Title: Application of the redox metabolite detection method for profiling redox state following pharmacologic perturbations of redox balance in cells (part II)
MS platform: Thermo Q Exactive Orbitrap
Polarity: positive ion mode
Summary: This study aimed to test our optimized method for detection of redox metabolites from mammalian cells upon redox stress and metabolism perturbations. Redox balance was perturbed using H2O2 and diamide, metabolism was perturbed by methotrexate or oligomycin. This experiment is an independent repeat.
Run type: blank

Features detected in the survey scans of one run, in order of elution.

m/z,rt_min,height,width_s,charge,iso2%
229.235,20.60,2.2e4,9,-,-
130.086,20.60,2.1e4,13,-,-
113.115,20.60,2.1e4,20,-,-
106.086,20.60,2.0e4,11,-,-
146.081,20.60,1.9e4,18,-,-
160.181,20.60,1.8e4,11,-,-
107.070,20.60,1.7e4,9,-,-
177.113,20.60,1.6e4,9,-,-
83.014,20.60,1.5e4,9,-,-
86.060,20.63,3.4e4,53,-,-
758.218,20.63,3.1e4,9,-,-
365.206,20.63,2.9e4,42,-,-
144.174,20.63,2.3e4,18,-,-
447.346,20.63,2.2e4,9,-,-
194.154,20.63,2.1e4,11,-,-
256.263,20.63,2.1e4,24,-,-
115.095,20.63,1.9e4,13,-,-
374.855,20.63,1.9e4,9,-,-
149.096,20.63,1.6e4,9,-,-
278.927,20.67,3.0e4,22,-,-
357.282,20.67,2.5e4,20,-,-
186.185,20.67,2.4e4,11,-,-
306.902,20.67,2.3e4,13,-,-
162.099,20.67,2.3e4,20,-,-
180.102,20.67,2.3e4,15,-,-
223.096,20.67,2.0e4,15,-,-
107.085,20.67,2.0e4,13,-,-
332.004,20.67,1.9e4,9,-,-
73.065,20.67,1.5e4,13,-,-
230.174,20.71,3.1e4,13,-,-
227.164,20.71,2.8e4,18,-,-
176.091,20.71,2.8e4,9,-,-
156.002,20.71,2.2e4,11,-,-
239.128,20.71,2.0e4,18,-,-
359.921,20.71,1.9e4,9,-,-
178.962,20.71,1.6e4,20,-,-
120.044,20.74,2.6e4,9,-,-
116.070,20.74,2.5e4,13,-,-
240.930,20.74,2.0e4,11,-,-
200.164,20.74,1.9e4,31,-,-
114.955,20.74,1.8e4,9,-,-
102.091,20.74,1.6e4,9,-,-
198.123,20.78,2.7e4,55,-,-
125.060,20.78,1.6e4,9,-,-
201.972,20.82,2.8e4,68,-,-
250.050,20.82,2.5e4,11,-,-
200.938,20.82,2.0e4,11,-,-
235.080,20.82,1.8e4,9,-,-
173.117,20.85,1.8e4,13,-,-
106.086,20.89,1.8e4,9,-,-
